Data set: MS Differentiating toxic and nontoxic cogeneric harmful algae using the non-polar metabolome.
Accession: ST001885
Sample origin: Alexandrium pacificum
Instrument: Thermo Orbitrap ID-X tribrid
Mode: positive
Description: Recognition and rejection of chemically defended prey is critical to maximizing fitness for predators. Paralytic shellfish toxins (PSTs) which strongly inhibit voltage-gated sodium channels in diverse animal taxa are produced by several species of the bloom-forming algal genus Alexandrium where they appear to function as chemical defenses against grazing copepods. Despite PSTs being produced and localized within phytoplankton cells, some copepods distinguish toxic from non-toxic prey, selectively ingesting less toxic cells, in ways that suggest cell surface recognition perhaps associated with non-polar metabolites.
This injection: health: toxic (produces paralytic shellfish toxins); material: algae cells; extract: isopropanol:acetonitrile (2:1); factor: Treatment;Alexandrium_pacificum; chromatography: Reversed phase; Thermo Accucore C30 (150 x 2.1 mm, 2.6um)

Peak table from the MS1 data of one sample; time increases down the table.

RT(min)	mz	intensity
6.81	896.677	2.3e6
6.81	909.737	1.7e6
6.81	1014.833	1.5e6
6.81	915.748	1.5e6
6.81	1000.796	1.5e6
6.81	1192.933	1.2e6
6.81	917.579	1.2e6
6.81	1028.849	1.1e6
6.81	792.606	9.3e5
6.81	1014.812	7.9e5
6.81	722.528	6.9e5
6.81	372.319	6.2e5
6.82	888.572	4.1e6
6.82	856.703	2.6e6
6.82	976.760	1.5e6
6.82	926.745	1.4e6
6.82	808.645	1.4e6
6.82	1170.818	1.3e6
6.82	848.698	1.1e6
6.82	822.718	1.0e6
6.82	849.701	9.8e5
6.82	1149.757	9.2e5
6.82	874.714	7.9e5
6.82	1232.964	7.7e5
6.82	855.691	6.7e5
6.82	338.342	6.0e5
6.83	1078.864	8.4e5
6.83	786.640	7.7e5
6.83	809.706	6.9e5
6.84	1044.771	4.0e6
6.84	994.771	2.8e6
6.84	1216.065	2.7e6
6.84	619.527	2.6e6
6.84	911.674	1.9e6
6.84	936.677	1.4e6
6.84	1064.849	1.3e6
6.84	848.734	1.1e6
6.84	668.583	1.1e6
6.84	1008.765	1.1e6
6.84	624.593	9.9e5
6.84	889.690	8.2e5
6.84	1214.894	8.2e5
6.84	738.625	7.8e5
6.84	1015.815	6.4e5
6.85	764.640	3.4e6
6.85	889.632	3.1e6
6.85	834.682	2.3e6
6.85	638.692	1.8e6
6.85	857.706	1.7e6
6.85	1211.110	1.5e6
6.85	392.288	1.5e6
6.85	834.719	1.1e6
6.85	732.614	1.1e6
6.85	1007.289	1.1e6
6.85	1006.807	1.0e6
6.85	939.705	9.7e5
6.85	955.700	9.0e5
6.85	1005.715	8.9e5
6.85	860.730	8.4e5
6.85	1071.790	7.7e5
6.85	894.731	7.1e5
6.85	787.644	7.0e5
6.85	764.575	7.0e5
6.85	796.645	6.8e5
6.85	807.691	6.3e5
6.85	1020.823	6.2e5
6.86	624.677	2.7e6
6.86	870.740	2.3e6
6.86	913.711	2.2e6
6.86	832.703	1.7e6
6.86	640.588	1.7e6
6.86	976.796	1.4e6
6.86	904.760	1.4e6
6.86	909.737	1.3e6
6.86	579.535	1.3e6
6.86	954.776	1.2e6
6.86	860.698	8.5e5
6.86	1001.800	8.2e5
6.86	1004.822	7.8e5
6.86	940.739	7.5e5
6.86	1024.854	6.6e5
6.86	918.776	6.1e5
6.87	956.734	2.5e6
6.87	872.677	2.5e6
6.87	846.661	1.5e6
6.87	910.748	1.2e6
6.87	1202.808	1.0e6
6.87	1308.914	7.6e5
6.87	563.587	6.1e5
6.88	1026.776	1.7e6
6.88	1148.801	1.5e6
6.88	1070.787	1.2e6
6.88	990.754	1.0e6
6.88	1178.865	7.5e5
6.88	1127.740	6.7e5
6.88	1801.334	6.3e5
6.88	690.603	6.1e5
6.89	553.519	2.0e6
6.89	656.583	2.0e6
6.89	1851.349	1.3e6
6.89	946.692	1.2e6
6.89	855.669	7.1e5
6.89	726.661	6.1e5
6.89	916.739	4.1e6
6.89	860.677	3.8e6
6.89	850.713	3.2e6
6.89	570.546	3.1e6
6.89	640.624	2.7e6
6.89	876.729	1.4e6
6.89	1054.828	1.2e6
6.89	902.744	1.1e6
6.89	826.714	9.5e5
6.89	812.655	8.2e5
6.89	598.577	7.2e5
6.89	1749.302	7.1e5
6.89	173.449	7.1e5
6.90	820.646	2.1e6
6.90	952.796	1.6e6
6.90	986.772	1.5e6
6.90	900.766	9.9e5
6.90	654.640	9.5e5
6.90	862.683	9.4e5
6.90	928.739	7.6e5
6.90	1381.928	7.2e5
6.90	966.812	6.9e5
6.91	830.687	4.2e6
6.91	837.601	2.3e6
6.91	1010.781	1.8e6
6.91	961.768	1.2e6
6.91	978.812	1.1e6
6.91	806.687	9.8e5
6.91	809.649	8.6e5
6.91	887.674	7.0e5
6.91	989.721	7.0e5
6.92	908.734	3.6e6
6.92	1002.812	3.1e6
6.92	1016.828	1.8e6
6.92	1014.755	1.0e6
6.92	890.687	9.4e5
6.92	812.656	8.5e5
6.92	818.687	7.4e5
6.93	871.574	3.5e6
6.93	937.689	3.0e6
6.94	834.718	4.1e6
6.94	744.593	1.9e6
6.94	901.584	1.8e6
6.94	915.648	1.3e6
6.94	331.284	1.0e6
6.94	835.643	9.2e5
6.94	1192.881	6.6e5
6.95	980.770	1.7e6
6.95	1178.917	1.7e6
6.95	994.786	1.3e6
6.95	839.674	1.2e6
6.95	279.159	7.9e5
6.96	872.677	2.6e6
6.96	954.755	2.4e6
6.96	899.695	2.1e6
6.96	898.692	1.9e6
6.96	926.745	1.9e6
6.96	860.734	1.8e6
6.96	1066.844	7.6e5
6.96	768.672	7.3e5
6.96	958.777	7.3e5
6.96	905.684	6.7e5
6.97	982.750	4.2e6
6.97	1030.786	3.6e6
6.97	965.663	2.7e6
6.97	1044.802	2.5e6
6.97	988.739	1.9e6
6.97	964.739	1.8e6
6.97	810.718	1.4e6
6.97	837.658	1.4e6
6.97	1052.828	1.1e6
6.97	1008.765	1.1e6
6.97	972.707	7.4e5
6.98	1020.802	2.9e6
6.98	900.729	2.3e6
6.98	941.663	2.0e6
6.98	631.564	1.2e6
6.98	1008.793	1.0e6
6.98	1042.844	6.3e5
6.99	862.692	2.8e6
6.99	917.579	2.2e6
6.99	810.661	1.8e6
6.99	1081.308	1.7e6
6.99	952.760	1.5e6
6.99	948.786	1.2e6
6.99	839.674	1.1e6
6.99	1028.828	9.7e5
6.99	652.624	9.7e5
6.99	912.759	9.5e5
6.99	946.771	9.0e5
6.99	848.734	7.5e5
6.99	746.630	7.3e5
7.00	885.738	3.9e6
7.00	839.616	3.1e6
7.00	822.661	2.3e6
7.00	1218.948	1.4e6
7.00	968.828	1.1e6
7.00	878.745	8.6e5
7.00	986.782	8.4e5
7.01	963.705	1.6e6
7.01	852.729	7.4e5
7.01	838.661	7.3e5
7.01	1068.821	2.0e6
7.01	960.756	2.0e6
7.01	929.616	1.5e6
7.01	992.791	1.4e6
7.01	892.703	1.4e6
7.01	848.676	1.2e6
7.01	889.689	1.1e6
7.01	813.659	9.7e5
7.01	1042.805	8.3e5
7.01	915.706	7.9e5
7.01	682.598	6.9e5
7.01	1573.968	6.8e5
7.02	910.750	4.6e6
7.02	734.630	1.5e6
7.02	695.561	1.4e6
7.02	916.797	1.2e6
7.02	846.661	1.1e6
7.02	892.797	1.0e6
7.02	740.619	8.5e5
7.02	943.758	6.8e5
7.03	1006.786	3.8e6
7.03	902.781	2.4e6
7.03	996.802	2.0e6
7.03	878.781	2.0e6
7.03	917.663	1.5e6
7.03	928.797	1.3e6
7.03	836.734	1.2e6
7.03	940.739	1.2e6
7.03	928.739	1.1e6
7.03	815.675	1.0e6
7.03	758.630	1.0e6
7.03	1022.808	8.5e5
7.03	1077.758	7.6e5
7.04	956.771	4.3e6
7.04	982.786	3.5e6
7.04	954.776	2.5e6
7.04	1158.818	1.5e6
7.04	915.718	1.4e6
7.04	954.812	1.3e6
7.04	958.777	1.0e6
7.04	953.800	9.3e5
7.04	876.729	9.1e5
7.04	902.745	7.3e5
7.05	1046.817	4.5e6
7.05	859.722	3.8e6
7.05	898.692	3.0e6
7.05	784.645	2.4e6
7.05	1056.802	2.0e6
7.05	697.718	1.7e6
7.05	918.719	1.1e6
7.05	1014.755	1.0e6
7.05	978.812	9.0e5
7.05	991.679	8.5e5
7.05	942.812	7.7e5
7.05	966.812	7.5e5
7.05	862.750	7.2e5
7.06	967.679	3.1e6
7.06	990.754	2.8e6
7.06	882.698	1.5e6
7.06	1070.818	1.1e6
7.06	938.781	1.0e6
7.06	711.734	8.9e5
7.06	1606.153	7.4e5
7.06	1018.843	6.3e5
7.07	952.797	1.5e6
7.07	772.645	9.1e5
7.07	929.800	8.0e5
7.07	1417.122	7.6e5
7.07	756.672	6.8e5
7.07	988.796	6.6e5
7.08	906.755	3.5e6
7.08	742.635	3.4e6
7.08	1056.820	2.6e6
7.08	920.771	2.1e6
7.08	810.719	1.5e6
7.08	888.761	1.2e6
7.08	865.690	1.2e6
7.08	1030.805	1.0e6
7.08	864.708	9.9e5
7.08	1004.828	8.5e5
7.08	173.449	7.1e5
7.08	784.703	6.8e5
7.09	1050.785	3.9e6
7.09	716.619	2.5e6
7.09	841.632	1.3e6
7.09	1130.808	1.3e6
7.09	864.688	8.9e5
7.09	960.765	8.2e5
7.09	990.723	7.2e5
7.09	958.808	6.0e5
7.10	938.778	1.6e6
7.11	1155.327	1.4e6
7.11	862.713	1.1e6
7.11	932.792	8.5e5
7.12	760.645	3.7e6
7.12	972.801	3.1e6
7.12	893.663	1.5e6
7.12	917.743	9.6e5
7.12	990.797	7.9e5
7.12	830.724	7.2e5
7.12	961.769	6.8e5
7.12	943.679	4.6e6
7.12	966.755	4.4e6
7.12	878.745	3.5e6
7.12	642.603	3.5e6
7.12	904.760	2.7e6
7.12	834.719	2.6e6
7.12	854.745	2.0e6
7.12	696.614	1.8e6
7.12	951.726	1.5e6
7.12	863.674	1.4e6
7.12	904.797	9.3e5
7.12	994.786	9.0e5
7.12	794.666	8.8e5
7.12	810.638	8.4e5
7.12	1000.739	7.3e5
7.12	1859.411	6.5e5
7.13	1072.833	4.5e6
7.13	993.694	2.7e6
7.13	1016.770	2.1e6
7.13	950.723	1.6e6
7.13	891.705	1.2e6
7.13	860.724	9.2e5
7.13	1341.079	8.9e5
7.13	647.559	8.1e5
7.13	565.603	6.2e5
7.14	921.774	1.5e6
7.14	932.734	1.2e6
7.14	839.686	9.6e5
7.15	948.786	2.5e6
7.15	1070.836	1.9e6
7.15	748.645	1.8e6
7.15	1519.169	1.4e6
7.15	956.828	1.4e6
7.15	754.692	1.2e6
7.15	1032.880	8.6e5
7.16	1018.864	1.2e6
7.16	890.703	7.6e5
7.16	1545.184	6.2e5
7.16	1493.153	6.1e5
7.17	944.770	3.9e6
7.17	891.647	3.4e6
7.17	865.632	2.9e6
7.17	848.677	2.8e6
7.17	982.750	1.8e6
7.17	1006.843	1.5e6
7.17	824.677	1.5e6
7.17	962.781	1.0e6
7.17	866.701	9.4e5
7.17	942.755	8.0e5
7.17	1456.106	7.0e5
7.17	920.734	7.0e5
7.17	890.724	6.6e5
7.18	928.760	3.1e6
7.18	798.661	3.0e6
7.18	718.635	2.9e6
7.18	787.664	2.1e6
7.18	746.608	1.2e6
7.18	932.828	8.0e5
7.18	1601.998	7.5e5
7.18	976.760	6.0e5
7.19	862.749	3.8e6
7.19	954.776	3.1e6
7.19	888.765	3.0e6
7.19	867.705	1.6e6
7.19	764.655	9.1e5
7.19	750.640	7.3e5
7.20	838.750	2.9e6
7.20	1393.122	1.0e6
7.20	865.769	8.0e5
7.21	1048.833	3.1e6
7.21	969.694	3.0e6
7.21	992.770	1.8e6
7.21	893.720	6.1e5
7.22	1034.817	4.4e6
7.22	1419.137	3.3e6
7.22	916.730	3.3e6
7.22	1445.153	2.6e6
7.22	1042.786	2.4e6
7.22	865.689	1.9e6
7.22	1229.346	1.8e6
7.22	843.705	8.7e5
7.22	173.448	8.5e5
7.22	736.645	7.9e5
7.22	919.679	7.7e5
7.22	1002.754	6.2e5
7.23	1019.710	4.1e6
7.23	1098.849	3.8e6
7.23	922.771	3.2e6
7.23	992.849	2.1e6
7.23	1006.865	1.2e6
7.23	917.721	1.1e6
7.23	1110.867	6.7e5
7.23	906.776	6.5e5
7.23	1012.797	6.2e5
